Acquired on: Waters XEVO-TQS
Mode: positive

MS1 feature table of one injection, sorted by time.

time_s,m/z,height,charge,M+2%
1141,328.984,3.8e6,-,-
1142,528.104,3.8e6,-,-
1142,303.181,3.6e6,-,-
1143,235.051,4.3e6,-,-
1143,245.232,4.1e6,-,-
1143,232.938,4.1e6,-,-
1143,512.354,4.0e6,-,-
1143,215.200,3.8e6,-,-
1144,242.671,6.2e6,-,-
1144,243.119,4.8e6,-,-
1144,245.104,4.4e6,-,-
1144,241.134,4.0e6,-,-
1144,148.987,3.9e6,-,-
1144,241.070,3.5e6,-,-
1145,674.584,4.5e6,-,-
1145,55.871,4.1e6,-,-
1145,327.192,3.9e6,-,-
1145,60.162,3.9e6,-,-
1146,118.504,5.4e6,-,-
1146,337.052,5.1e6,-,-
1146,324.951,4.2e6,-,-
1146,311.184,3.4e6,-,-
1147,59.393,1.6e7,-,-
1147,280.065,4.2e6,-,-
1147,284.868,4.2e6,-,-
1147,280.258,4.0e6,-,-
1147,55.935,4.0e6,-,-
1147,99.804,3.5e6,-,-
1148,259.255,4.6e6,-,-
1148,277.440,4.3e6,-,-
1148,512.226,4.3e6,-,-
1148,243.247,4.0e6,-,-
1148,339.229,3.9e6,-,-
1148,269.180,3.7e6,-,-
1148,148.730,3.5e6,-,-
1148,601.281,3.3e6,-,-
1148,487.065,3.1e6,-,-
1149,138.933,4.4e6,-,-
1149,99.996,4.2e6,-,-
1149,55.743,4.0e6,-,-
